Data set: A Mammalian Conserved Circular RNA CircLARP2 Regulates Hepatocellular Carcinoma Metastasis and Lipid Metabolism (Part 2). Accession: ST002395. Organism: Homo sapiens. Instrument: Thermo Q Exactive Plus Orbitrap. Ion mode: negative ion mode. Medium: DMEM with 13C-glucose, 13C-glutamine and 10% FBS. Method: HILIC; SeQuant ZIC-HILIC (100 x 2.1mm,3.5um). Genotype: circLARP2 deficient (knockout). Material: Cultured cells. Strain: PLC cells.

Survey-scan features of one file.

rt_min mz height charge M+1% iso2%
5.56 656.241 5.3e5 1 42 22
5.56 537.322 2.7e5 - - -
5.56 563.240 2.4e5 - - -
5.56 527.289 2.3e5 - - -
5.56 567.253 2.0e5 - - -
5.56 562.236 1.7e5 - - -
5.56 598.286 1.6e5 - - -
5.57 277.248 2.5e5 1 28 -
5.58 271.228 8.1e5 1 16 -
5.58 281.261 7.2e5 1 21 -
5.58 283.268 5.4e5 1 14 -
5.58 279.254 4.5e5 1 27 -
5.58 285.275 3.4e5 - - -
5.58 386.237 3.0e5 - - -
5.58 478.330 3.0e5 1 27 -
5.58 339.215 1.7e5 - - -
5.58 640.353 1.6e5 1 62 57
5.59 707.338 2.5e5 1 33 -
5.59 651.391 1.8e5 - - -
5.59 704.328 1.5e5 - - -
5.59 695.302 1.5e5 - - -
5.59 506.325 9.5e5 1 28 18
5.59 574.373 6.8e5 - - -
5.59 585.410 6.4e5 - - -
5.59 559.328 6.3e5 - - -
5.59 652.292 3.7e5 1 54 26
5.59 649.384 3.0e5 1 40 -
5.59 641.286 2.5e5 - - -
5.59 638.277 2.0e5 1 43 -
5.59 561.324 1.9e5 - - -
5.59 644.367 1.6e5 - - -
5.60 576.380 1.0e6 - - -
5.60 702.321 8.0e5 1 30 -
5.60 575.376 7.8e5 - - -
5.60 655.302 5.9e5 1 37 21
5.60 773.319 4.9e5 1 28 29
5.60 556.317 4.5e5 - - -
5.60 770.309 4.1e5 1 31 -
5.60 841.306 3.0e5 1 27 -
5.60 647.377 2.7e5 1 57 -
5.60 627.315 2.4e5 1 31 43
5.60 339.232 2.3e5 - - -
5.60 683.333 2.0e5 - - -
5.60 646.374 1.9e5 - - -
5.60 720.280 1.8e5 1 42 -
5.60 791.277 1.7e5 1 33 -
5.60 645.370 1.7e5 - - -
5.60 624.305 1.5e5 1 52 -
5.60 706.335 3.1e5 - - -
5.60 723.289 2.2e5 - - -
5.60 838.296 2.1e5 1 31 -
5.60 560.331 1.7e5 - - -
5.61 528.309 4.2e5 1 48 17
5.61 531.319 2.0e5 - - -
5.63 185.911 1.8e5 - - -
5.63 354.828 1.6e5 - - -
5.64 270.862 4.2e5 - - -
5.64 386.291 2.2e5 - - -
5.65 198.864 1.5e5 - - -
5.66 486.320 6.1e5 - - -
5.66 750.244 3.8e5 - - -
5.66 497.357 3.4e5 - - -
5.66 536.252 3.2e5 1 33 27
5.66 342.265 1.5e5 - - -
5.67 490.334 1.0e6 - - -
5.67 492.340 9.3e5 - - -
5.67 488.327 8.9e5 - - -
5.67 489.330 8.8e5 - - -
5.67 581.229 7.2e5 1 36 31
5.67 682.256 7.0e5 1 32 22
5.67 487.324 5.1e5 - - -
5.67 685.266 4.4e5 1 37 27
5.67 281.248 4.0e5 1 21 -
5.67 632.227 3.3e5 1 37 27
5.67 753.253 2.2e5 1 48 26
5.67 700.215 2.0e5 1 36 -
5.67 604.240 2.0e5 1 41 39
5.67 561.331 2.0e5 1 55 -
5.67 635.238 1.9e5 1 45 -
5.67 557.318 1.8e5 - - -
5.67 560.328 1.7e5 - - -
5.67 617.279 9.2e5 1 36 -
5.67 495.351 7.4e5 1 30 -
5.67 818.231 2.3e5 1 42 -
5.67 558.321 2.3e5 - - -
5.67 960.605 1.8e5 - - -
5.68 148.061 7.2e5 - - -
5.68 539.262 2.2e5 - - -
5.71 250.145 2.3e5 - - -
5.71 442.894 4.1e5 - - -
5.71 216.853 3.7e5 - - -
5.71 136.894 3.3e5 - - -
5.72 386.862 4.3e5 - - -
5.72 646.857 2.0e5 - - -
5.72 565.383 1.5e5 1 56 -
5.72 544.821 1.5e5 - - -
5.73 588.898 9.0e5 - - -
5.73 306.919 8.6e5 - - -
5.73 464.878 8.2e5 - - -
5.73 330.899 7.6e5 1 7 15
5.73 532.866 5.3e5 1 12 -
5.73 374.906 5.1e5 - - -
5.73 600.854 4.8e5 - - -
5.73 510.882 3.7e5 - - -
5.73 242.943 3.5e5 - - -
5.73 578.870 2.9e5 - - -
5.73 530.270 2.2e5 1 40 -
5.73 310.931 2.2e5 - - -
5.73 299.919 1.9e5 - - -
5.73 400.883 1.5e5 - - -
5.73 501.268 9.8e5 1 50 -
5.73 117.919 3.9e5 - - -
5.73 136.891 3.8e5 - - -
5.73 308.916 3.1e5 - - -
5.73 557.356 3.0e5 1 35 -
5.73 466.873 2.9e5 - - -
5.73 118.899 2.6e5 - - -
5.73 554.346 2.5e5 - - -
5.73 378.918 2.4e5 - - -
5.73 736.829 1.9e5 - - -
5.73 242.906 1.9e5 - - -
5.73 376.903 1.7e5 - - -
5.73 454.850 1.6e5 - - -
5.73 260.916 9.8e5 1 5 -
5.73 118.927 4.3e5 - - -
5.73 668.841 2.8e5 - - -
5.73 602.849 1.7e5 - - -
5.74 656.885 4.4e5 - - -
5.74 318.875 2.9e5 - - -
5.74 388.858 2.7e5 - - -
5.74 150.889 2.1e5 - - -
5.74 320.871 2.1e5 - - -
5.74 534.861 2.0e5 - - -
5.74 598.853 1.5e5 - - -
5.74 297.243 6.1e5 1 23 -
5.74 352.828 1.8e5 - - -
5.76 660.311 5.9e5 1 41 -
5.76 610.281 3.0e5 1 46 -
5.76 728.298 2.9e5 1 39 -
5.76 595.333 2.5e5 1 32 -
5.76 796.286 1.9e5 1 32 -
5.77 464.314 9.2e5 1 24 -
5.77 537.379 6.2e5 1 28 -
5.77 535.372 5.0e5 1 44 -
5.77 539.386 4.1e5 1 22 -
5.77 514.307 3.9e5 1 27 -
5.77 533.366 3.6e5 1 46 -
5.77 541.392 2.3e5 - - -
5.78 466.294 2.9e5 1 27 -
5.79 566.900 1.6e5 - - -
5.79 340.860 1.6e5 - - -
5.80 470.881 5.0e5 - - -
5.80 285.877 3.6e5 - - -
5.80 606.856 2.6e5 1 25 -
5.80 392.865 2.4e5 - - -
5.80 478.847 1.7e5 - - -
5.80 104.954 2.1e5 - - -
5.80 182.900 2.1e5 - - -
5.80 368.280 2.0e5 - - -
5.80 550.825 1.8e5 - - -
5.80 183.856 1.7e5 - - -
5.80 342.872 3.7e5 - - -
5.81 538.869 4.2e5 - - -
5.81 482.837 2.9e5 1 26 46
5.81 340.940 2.1e5 - - -
5.81 792.861 1.9e5 - - -
5.81 530.865 1.8e5 - - -
5.81 238.931 8.6e5 - - -
5.81 201.859 3.7e5 - - -
5.81 180.899 2.8e5 - - -
5.81 724.873 2.6e5 - - -
5.81 410.860 2.5e5 - - -
5.81 674.843 1.7e5 1 36 -
5.81 296.890 1.7e5 - - -
5.81 528.841 1.7e5 - - -
5.81 282.883 1.6e5 - - -
5.81 453.926 1.6e5 - - -
5.81 278.875 1.6e5 - - -
5.82 402.894 8.0e5 1 15 -
5.82 129.976 2.5e5 - - -
5.82 384.862 1.9e5 - - -
5.82 199.851 6.5e5 - - -
5.82 223.841 3.4e5 - - -
5.82 361.166 2.1e5 - - -
5.83 362.938 3.5e5 - - -
5.83 346.862 2.9e5 - - -
5.83 312.254 2.6e5 - - -
5.84 393.172 3.7e5 - - -
5.84 554.365 1.5e5 - - -
5.85 618.339 2.5e5 1 44 -
5.85 356.129 2.5e5 - - -
5.85 344.280 1.5e5 - - -
5.85 148.061 7.2e5 - - -
5.86 640.246 8.3e5 - - -
5.86 452.337 5.7e5 - - -
5.86 494.242 4.7e5 1 24 32
5.86 517.314 4.5e5 1 33 -
5.86 519.320 3.7e5 1 21 -
5.86 539.219 3.3e5 1 32 -
5.86 513.301 2.4e5 - - -
